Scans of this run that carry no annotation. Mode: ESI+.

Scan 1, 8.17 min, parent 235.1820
m/z Relative
86.096 999
89.100 183
159.112 644
168.036 494
169.039 688
176.995 494
220.196 580

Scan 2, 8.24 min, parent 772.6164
m/z Relative
99.114 263
117.090 999
133.079 185
137.051 169
165.083 224
175.130 802
184.074 319
213.144 244
229.003 208
231.161 228
233.168 551
247.238 228
280.120 189
291.206 193
311.218 205
386.341 291
413.266 252
447.310 232
457.381 185
601.408 326
606.476 177
607.440 189
658.531 181
737.480 181
752.607 177
755.572 212
756.597 252
772.622 944

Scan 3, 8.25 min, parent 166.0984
m/z Relative
120.081 32
124.062 41
124.086 196
125.072 23
166.096 999

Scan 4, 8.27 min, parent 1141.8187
m/z Relative
115.075 16
117.090 14
173.154 32
203.131 15
235.175 16
251.186 18
291.216 11
342.773 12
451.905 18
505.301 12
523.397 16
558.630 13
574.433 15
581.433 16
631.420 13
657.329 13
674.039 13
796.567 13
802.569 12
815.500 14
986.616 12
1120.785 20
1137.854 38
1138.847 32
1138.889 27
1138.948 15
1139.840 12
1141.816 999

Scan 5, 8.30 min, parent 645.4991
m/z Relative
113.058 32
117.094 40
162.901 23
168.042 24
173.151 43
177.136 28
178.111 37
179.106 29
198.075 34
207.076 37
213.108 28
231.191 27
233.170 28
234.179 24
248.941 29
284.814 23
309.121 29
347.227 23
359.200 32
402.337 28
477.244 29
491.381 24
509.818 29
524.320 26
617.400 26
619.741 32
642.552 31
645.491 999

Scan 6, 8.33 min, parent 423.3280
m/z Relative
109.100 125
191.180 115
231.218 215
243.134 73
265.047 105
283.123 93
315.260 95
316.151 103
397.301 71
421.206 151
423.324 999

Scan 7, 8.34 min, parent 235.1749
m/z Relative
86.095 999
87.079 263
191.084 273
193.103 418
194.103 427
207.151 173

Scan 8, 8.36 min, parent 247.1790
m/z Relative
101.065 90
103.039 85
124.084 999
125.096 85
148.082 109
166.081 95
190.127 70
204.966 92
206.143 83
245.295 67

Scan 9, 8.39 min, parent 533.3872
m/z Relative
103.012 61
127.038 72
223.236 50
228.123 86
287.257 50
288.170 127
318.788 56
363.206 70
369.354 63
406.146 84
408.322 47
427.075 70
447.297 75
471.325 38
484.444 50
502.333 56
514.400 72
531.402 45
533.385 999

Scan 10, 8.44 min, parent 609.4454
m/z Relative
101.097 80
115.112 646
117.090 135
173.153 999
174.152 79
175.131 115
185.134 152
214.154 329
231.195 307
233.176 175
243.177 317
251.184 77
272.197 388
272.698 130
301.216 106
301.723 72
330.234 99
330.749 90
331.211 93
365.290 66
369.260 118
427.295 72
506.383 65
543.390 66
563.376 103
600.431 69
600.930 137
609.445 411

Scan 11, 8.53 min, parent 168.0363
m/z Relative
124.091 515
125.094 330
150.063 294
151.011 999
152.015 345
168.038 644

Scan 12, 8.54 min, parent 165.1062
m/z Relative
124.091 999
125.068 338
148.089 180

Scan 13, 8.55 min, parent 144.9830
m/z Relative
85.040 169
102.077 160
103.047 87
104.012 120
104.044 380
121.964 184
131.961 95
144.981 999

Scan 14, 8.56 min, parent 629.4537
m/z Relative
81.031 237
101.096 91
115.113 654
117.091 515
118.094 62
173.155 999
174.155 190
175.133 259
185.134 102
214.156 175
231.196 316
233.178 330
243.176 111
249.212 75
250.212 66
289.234 188
307.246 66
330.245 72
347.277 138
349.256 90
369.257 121
371.253 63
387.272 77
429.287 134
445.314 65
485.345 90
487.321 92
543.387 102

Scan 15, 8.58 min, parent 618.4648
m/z Relative
101.095 63
115.073 111
115.112 805
116.119 49
117.091 999
173.155 925
174.158 65
175.131 885
176.136 174
231.197 178
233.173 780
234.178 124
235.179 60
246.921 60
268.981 61
274.929 56
291.219 159
309.234 65
311.947 58
331.957 63
349.258 88
350.255 80
393.965 50
407.294 91
425.307 54
475.997 54
540.006 150
558.015 57

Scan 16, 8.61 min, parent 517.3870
m/z Relative
79.054 153
99.043 119
102.067 182
167.052 122
169.032 190
184.977 162
191.183 125
199.142 176
229.003 116
233.117 928
236.137 128
253.219 241
257.246 85
261.145 170
266.989 167
281.081 65
292.819 114
324.138 31
353.746 156
359.142 116
422.113 116
483.280 82
497.837 187
515.392 94
517.395 999

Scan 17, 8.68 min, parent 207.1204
m/z Relative
104.045 44
124.085 59
124.111 51
165.077 57
165.114 281
166.118 20
167.101 107
189.095 42
207.124 999

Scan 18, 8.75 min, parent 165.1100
m/z Relative
124.085 961
125.068 117
137.068 137
148.088 163
165.109 999

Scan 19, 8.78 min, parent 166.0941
m/z Relative
124.086 292
125.064 24
125.083 37
149.077 48
166.097 999

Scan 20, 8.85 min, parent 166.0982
m/z Relative
124.086 278
166.099 999

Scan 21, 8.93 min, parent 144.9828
m/z Relative
85.041 200
101.068 206
103.061 70
103.954 137
104.039 37
121.967 999
144.979 619

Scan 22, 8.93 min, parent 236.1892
m/z Relative
86.097 999

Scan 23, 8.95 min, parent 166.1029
m/z Relative
85.039 228
124.087 999
125.089 377
148.082 180

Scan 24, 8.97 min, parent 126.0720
m/z Relative
125.085 999
125.480 38
126.065 623
126.088 109

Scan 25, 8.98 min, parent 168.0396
m/z Relative
126.066 239
126.092 267
149.065 352
151.009 788
152.000 263
166.099 216
168.039 999

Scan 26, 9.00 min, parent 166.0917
m/z Relative
83.058 205
107.064 239
124.085 999
125.070 321
125.091 410
150.090 164
151.011 145

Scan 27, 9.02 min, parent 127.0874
m/z Relative
126.065 999
126.441 36
127.053 140
127.080 126

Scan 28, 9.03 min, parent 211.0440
m/z Relative
152.007 878
165.124 564
168.045 524
168.077 999
169.080 403
170.016 411
194.020 419
195.008 354
195.058 266

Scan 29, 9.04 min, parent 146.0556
m/z Relative
103.049 78
104.046 350
121.967 999
122.061 61
122.972 146
123.964 488
129.027 226
130.024 116
131.964 182
133.959 175

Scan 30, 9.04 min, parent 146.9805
m/z Relative
103.047 295
104.043 417
105.002 337
122.972 299
123.965 919
130.025 287
133.958 400
146.980 999

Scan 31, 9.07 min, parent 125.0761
m/z Relative
107.059 999

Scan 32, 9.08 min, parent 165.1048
m/z Relative
80.953 265
84.045 342
120.087 425
123.082 221
124.085 999
125.073 497
148.091 535

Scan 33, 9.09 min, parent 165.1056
m/z Relative
95.040 152
124.089 999
125.081 177
148.088 148

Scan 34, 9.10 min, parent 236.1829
m/z Relative
86.100 488
190.026 549
194.156 122
236.182 999

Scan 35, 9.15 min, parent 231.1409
m/z Relative
148.085 434
190.896 999
191.097 256
191.126 467
208.901 289

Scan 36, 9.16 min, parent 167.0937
m/z Relative
124.086 999
125.087 401
150.066 149
151.008 423

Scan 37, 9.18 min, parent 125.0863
m/z Relative
124.087 999
125.086 180

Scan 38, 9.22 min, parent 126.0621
m/z Relative
125.080 999
126.065 701
126.088 280
126.248 38

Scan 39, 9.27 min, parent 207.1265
m/z Relative
148.087 161
165.111 378
166.137 183
167.093 227
178.139 139
179.063 44
179.134 195
207.126 999

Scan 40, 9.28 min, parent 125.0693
m/z Relative
83.060 999

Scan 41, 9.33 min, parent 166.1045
m/z Relative
124.087 999

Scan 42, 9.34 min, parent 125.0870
m/z Relative
124.038 9
124.087 999
124.157 7
125.087 218

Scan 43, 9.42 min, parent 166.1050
m/z Relative
107.060 330
124.086 999
125.078 273
151.012 273

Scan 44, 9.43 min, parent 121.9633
m/z Relative
121.967 999
122.095 719
122.121 54
122.453 54

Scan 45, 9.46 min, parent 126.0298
m/z Relative
99.088 999

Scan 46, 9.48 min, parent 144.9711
m/z Relative
85.044 71
102.067 91
103.044 64
103.962 62
104.043 176
121.967 999
122.968 65
131.962 46

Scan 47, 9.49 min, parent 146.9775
m/z Relative
104.048 398
123.963 472
124.080 59
130.031 172
146.981 999

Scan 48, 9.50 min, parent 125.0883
m/z Relative
96.077 38
125.087 999

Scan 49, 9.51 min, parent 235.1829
m/z Relative
104.008 157
190.012 100
193.963 100
210.901 54
235.180 999

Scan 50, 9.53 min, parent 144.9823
m/z Relative
104.042 82
119.980 95
121.874 28
121.967 999
122.036 29
122.983 33
129.028 68
131.960 127
132.963 72
144.981 685

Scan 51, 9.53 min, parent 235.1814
m/z Relative
86.096 584
87.100 883
148.020 999
151.010 726
151.050 779
163.096 389

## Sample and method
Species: Homo sapiens
MS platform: maXis
Study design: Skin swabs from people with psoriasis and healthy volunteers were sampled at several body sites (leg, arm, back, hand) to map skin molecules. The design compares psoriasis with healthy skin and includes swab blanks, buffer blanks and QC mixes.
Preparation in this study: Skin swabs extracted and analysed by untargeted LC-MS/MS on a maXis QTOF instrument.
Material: skin swab
Clinical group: healthy
Title: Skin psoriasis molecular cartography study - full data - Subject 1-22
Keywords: Skin, Psoriasis
MassIVE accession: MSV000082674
